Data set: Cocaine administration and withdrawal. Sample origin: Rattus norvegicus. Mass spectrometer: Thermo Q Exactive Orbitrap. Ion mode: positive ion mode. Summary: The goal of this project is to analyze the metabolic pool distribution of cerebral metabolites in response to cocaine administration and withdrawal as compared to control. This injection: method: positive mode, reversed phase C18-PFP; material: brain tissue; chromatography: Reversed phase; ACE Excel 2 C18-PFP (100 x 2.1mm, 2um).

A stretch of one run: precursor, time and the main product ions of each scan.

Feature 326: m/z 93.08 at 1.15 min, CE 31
57.11 : 130
75.05 : 999

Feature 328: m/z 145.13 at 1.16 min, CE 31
85.13 : 999
86.16 : 63
99.14 : 25
103.21 : 39
127.06 : 414

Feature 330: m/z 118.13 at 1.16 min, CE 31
72.12 : 999

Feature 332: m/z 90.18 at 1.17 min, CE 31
54.04 : 11
58.14 : 14
59.51 : 17
61.36 : 351
62.14 : 655
71.52 : 65
72.17 : 999
73.14 : 124

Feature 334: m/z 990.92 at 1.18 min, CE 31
325.09 : 328
468.91 : 346
542.39 : 309
648.91 : 907
665.15 : 283
666.76 : 159
682.47 : 100
766.15 : 133
789.33 : 687
810.54 : 742
826.33 : 234
828.35 : 483
837.13 : 483
933.94 : 999
953.67 : 271
954.47 : 296
959.90 : 435
964.74 : 271
972.14 : 110
972.90 : 974

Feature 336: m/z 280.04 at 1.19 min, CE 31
204.90 : 12
221.21 : 45
262.11 : 999

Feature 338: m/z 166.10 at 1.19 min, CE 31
120.07 : 32
123.14 : 14
124.16 : 28
131.11 : 21
138.11 : 23
147.20 : 17
148.93 : 999
150.11 : 13
166.03 : 13

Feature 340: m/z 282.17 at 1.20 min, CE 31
150.10 : 999
151.07 : 15
263.11 : 46
264.13 : 11

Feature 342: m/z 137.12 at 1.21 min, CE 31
57.15 : 81
64.19 : 39
81.10 : 966
89.04 : 44
90.15 : 166
91.15 : 120
92.09 : 30
93.16 : 150
94.18 : 56
95.17 : 999
100.13 : 579
101.12 : 197
107.13 : 45
108.15 : 53
109.07 : 251
110.04 : 55
118.07 : 95
119.02 : 611
120.18 : 41
121.23 : 211
127.83 : 33
137.13 : 763

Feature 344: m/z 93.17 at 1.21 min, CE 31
57.15 : 120
75.11 : 999

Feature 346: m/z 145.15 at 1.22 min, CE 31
84.25 : 44
85.11 : 999
86.12 : 69
99.15 : 28
103.16 : 49
127.05 : 450

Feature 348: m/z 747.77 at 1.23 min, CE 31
265.12 : 136
286.42 : 137
480.22 : 317
486.69 : 130
519.31 : 116
537.69 : 237
568.50 : 999
575.62 : 506
577.33 : 492
675.48 : 150
676.10 : 293
684.27 : 436
686.44 : 144
697.40 : 131
700.37 : 272
705.10 : 282
729.68 : 258

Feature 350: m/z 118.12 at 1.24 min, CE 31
72.11 : 999

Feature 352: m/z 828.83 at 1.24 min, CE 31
324.35 : 44
325.10 : 477
451.06 : 39
485.34 : 115
486.10 : 246
486.86 : 879
504.35 : 32
522.00 : 25
564.44 : 53
617.15 : 26
645.79 : 23
648.00 : 113
648.62 : 999
649.27 : 41
657.31 : 64
666.49 : 62
738.58 : 98
746.62 : 78
747.34 : 33
751.86 : 22
810.01 : 167
810.89 : 472

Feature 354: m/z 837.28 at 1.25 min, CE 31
352.86 : 240
511.08 : 253
514.16 : 372
569.17 : 182
572.29 : 363
611.45 : 248
630.15 : 282
648.65 : 999
649.40 : 313
653.10 : 360
657.80 : 418
665.73 : 214
690.33 : 184
729.64 : 300
732.55 : 256
745.57 : 279
747.31 : 286
759.87 : 837
778.94 : 265
819.49 : 625
820.19 : 430
824.50 : 212

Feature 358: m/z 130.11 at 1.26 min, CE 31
84.07 : 999
85.12 : 19
102.12 : 25
130.03 : 13

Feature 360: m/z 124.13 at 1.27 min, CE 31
107.05 : 999

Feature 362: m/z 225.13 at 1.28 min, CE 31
208.07 : 999

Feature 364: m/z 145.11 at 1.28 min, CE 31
85.13 : 999
86.20 : 68
99.17 : 21
103.15 : 45
127.07 : 413

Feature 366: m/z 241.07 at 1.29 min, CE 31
70.13 : 11
84.10 : 220
85.09 : 18
98.15 : 33
100.16 : 14
126.21 : 21
128.11 : 289
129.14 : 17
144.12 : 165
145.19 : 13
152.08 : 19
158.16 : 24
168.12 : 42
196.09 : 999
197.11 : 93
198.24 : 11
213.23 : 58
214.23 : 16
222.14 : 29
223.15 : 49
224.19 : 46
241.23 : 59

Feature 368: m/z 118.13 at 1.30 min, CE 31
72.10 : 999
100.12 : 50

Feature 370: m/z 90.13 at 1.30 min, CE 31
61.04 : 111
61.94 : 612
71.20 : 25
72.14 : 999
73.25 : 78

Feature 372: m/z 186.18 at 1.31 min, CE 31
139.34 : 19
140.15 : 225
168.26 : 68
169.08 : 999
170.10 : 14

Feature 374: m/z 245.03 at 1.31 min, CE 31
113.21 : 999

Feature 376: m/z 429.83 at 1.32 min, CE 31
162.14 : 82
169.02 : 45
186.17 : 344
244.99 : 36
294.11 : 70
327.01 : 53
341.09 : 999
342.16 : 324
353.23 : 200
354.26 : 70
358.29 : 42
370.21 : 45
371.38 : 162
372.34 : 58
385.19 : 45
388.26 : 78
404.23 : 36
411.20 : 36
412.19 : 76
412.97 : 129
414.12 : 64
421.60 : 36

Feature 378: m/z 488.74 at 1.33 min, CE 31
164.08 : 999
165.12 : 67
227.02 : 13
244.42 : 31
245.12 : 399
326.14 : 365
327.11 : 78
356.05 : 14
368.99 : 16
373.18 : 20
385.36 : 19
387.44 : 17
434.35 : 24
442.60 : 17
444.64 : 17
459.03 : 31
461.52 : 22
469.17 : 58
470.09 : 52
471.11 : 81
472.21 : 16
474.43 : 13

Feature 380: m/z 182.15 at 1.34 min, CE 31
133.31 : 10
134.14 : 23
135.39 : 20
136.11 : 232
138.25 : 21
163.09 : 70
165.05 : 999
166.12 : 11

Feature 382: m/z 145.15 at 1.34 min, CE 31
85.10 : 999
86.11 : 67
99.16 : 20
103.11 : 49
127.04 : 392

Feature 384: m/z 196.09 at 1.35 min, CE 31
150.10 : 18
164.05 : 50
178.02 : 999
179.05 : 69
196.06 : 273

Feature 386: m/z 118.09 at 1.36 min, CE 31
58.20 : 25
72.14 : 999
76.09 : 32
100.08 : 804

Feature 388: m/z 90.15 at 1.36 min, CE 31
60.16 : 23
60.78 : 44
61.78 : 815
72.02 : 999
73.18 : 87

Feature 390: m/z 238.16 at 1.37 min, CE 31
178.22 : 47
192.13 : 89
193.29 : 21
194.16 : 260
195.14 : 27
202.16 : 29
220.13 : 999
221.12 : 96

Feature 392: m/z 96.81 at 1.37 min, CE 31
55.11 : 334
68.23 : 310
69.15 : 999
79.06 : 720
81.71 : 61

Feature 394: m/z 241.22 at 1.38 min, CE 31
70.00 : 13
84.12 : 207
85.18 : 19
98.18 : 32
116.25 : 14
126.11 : 20
128.11 : 289
129.19 : 21
144.11 : 158
158.20 : 18
168.12 : 48
180.10 : 13
194.13 : 24
196.11 : 999
197.11 : 117
198.18 : 13
213.25 : 63
220.22 : 22
222.13 : 142
223.09 : 47
224.21 : 15
241.17 : 51

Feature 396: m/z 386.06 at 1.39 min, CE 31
134.08 : 45
137.10 : 13
232.06 : 20
250.10 : 999

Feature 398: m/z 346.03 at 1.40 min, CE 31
135.06 : 12
152.08 : 999

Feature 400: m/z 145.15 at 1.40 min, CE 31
85.12 : 999
86.09 : 63
99.16 : 14
103.15 : 47
127.06 : 395

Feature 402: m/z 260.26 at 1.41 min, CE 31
84.18 : 225
101.19 : 15
129.11 : 999
130.15 : 66
147.09 : 143
148.12 : 10
197.24 : 35
199.16 : 17
213.16 : 17
223.11 : 13
225.27 : 20
241.10 : 209
242.16 : 216
243.19 : 610
244.27 : 28

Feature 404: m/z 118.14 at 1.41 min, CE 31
72.09 : 999
100.07 : 19

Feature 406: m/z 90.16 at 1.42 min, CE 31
61.21 : 270
62.11 : 456
72.13 : 999
73.13 : 58
90.29 : 26

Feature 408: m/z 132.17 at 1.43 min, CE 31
86.23 : 999

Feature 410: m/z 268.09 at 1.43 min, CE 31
136.05 : 999
137.08 : 14

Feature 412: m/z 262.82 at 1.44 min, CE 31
86.14 : 45
132.11 : 999
158.23 : 11
162.26 : 15
165.13 : 12
172.95 : 108
184.98 : 17
186.93 : 112
190.20 : 11
203.08 : 30
205.24 : 23
206.25 : 20
212.86 : 25
217.02 : 34
230.99 : 298
233.83 : 18
235.05 : 26
244.11 : 39
245.05 : 96
246.15 : 14
249.00 : 29
254.21 : 15

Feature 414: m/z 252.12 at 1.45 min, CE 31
136.10 : 330
137.19 : 26
162.08 : 324
163.19 : 27
188.06 : 79
192.13 : 107
193.17 : 15
206.08 : 533
207.13 : 51
229.20 : 27
234.07 : 999
235.15 : 110

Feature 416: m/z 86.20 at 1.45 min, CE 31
69.18 : 999

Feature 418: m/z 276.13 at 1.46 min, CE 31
120.09 : 12
145.11 : 250
157.05 : 15
258.11 : 999

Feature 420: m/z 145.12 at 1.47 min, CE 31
85.12 : 999
86.18 : 64
98.11 : 12
99.15 : 25
103.22 : 43
127.06 : 434

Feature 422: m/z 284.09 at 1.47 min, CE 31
152.21 : 999

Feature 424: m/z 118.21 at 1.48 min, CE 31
72.15 : 999

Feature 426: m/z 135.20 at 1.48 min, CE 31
89.14 : 999

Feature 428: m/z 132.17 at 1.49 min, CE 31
86.21 : 999

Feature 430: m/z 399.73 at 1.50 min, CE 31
166.03 : 462
181.33 : 553
193.94 : 616
210.09 : 409
237.17 : 943
246.15 : 485
265.03 : 322
268.86 : 460
277.11 : 362
298.67 : 886
316.47 : 641
339.44 : 500
354.30 : 494
355.60 : 720
357.26 : 741
367.70 : 340
371.40 : 428
379.93 : 422
381.27 : 999
382.43 : 859
384.61 : 423
390.05 : 959

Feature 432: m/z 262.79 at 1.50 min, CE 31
86.16 : 214
87.26 : 149
131.12 : 127
148.05 : 538
149.05 : 655
150.20 : 140
152.03 : 145
162.26 : 71
172.98 : 135
178.13 : 113
187.05 : 117
191.09 : 77
194.20 : 128
204.06 : 999
205.23 : 168
215.97 : 333
217.07 : 183
221.16 : 134
231.04 : 201
234.38 : 89
243.98 : 489
245.09 : 286

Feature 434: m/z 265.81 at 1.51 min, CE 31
131.14 : 111
132.13 : 214
135.12 : 100
149.83 : 45
173.17 : 45
180.19 : 158
181.26 : 42
191.05 : 999
192.16 : 143
201.02 : 74
219.07 : 293
220.14 : 72
221.10 : 52
223.21 : 44
233.13 : 43
234.25 : 64
237.04 : 75
247.01 : 364
248.07 : 112
249.07 : 61
250.97 : 344
257.11 : 44

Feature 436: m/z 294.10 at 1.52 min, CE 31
248.17 : 12
276.20 : 999

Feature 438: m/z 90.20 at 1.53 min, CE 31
61.64 : 173
72.20 : 999

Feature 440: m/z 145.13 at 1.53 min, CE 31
85.15 : 999
86.10 : 60
99.09 : 28
103.18 : 43
127.09 : 465

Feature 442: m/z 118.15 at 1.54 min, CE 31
72.09 : 999

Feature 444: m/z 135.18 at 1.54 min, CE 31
89.15 : 999

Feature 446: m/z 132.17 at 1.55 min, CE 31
86.13 : 999

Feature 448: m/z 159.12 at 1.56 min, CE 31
99.16 : 999
100.12 : 630
117.10 : 104
141.03 : 223

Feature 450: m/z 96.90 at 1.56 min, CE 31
55.23 : 247
69.24 : 999
73.34 : 111
79.03 : 433
80.29 : 37

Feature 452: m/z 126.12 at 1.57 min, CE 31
109.08 : 999
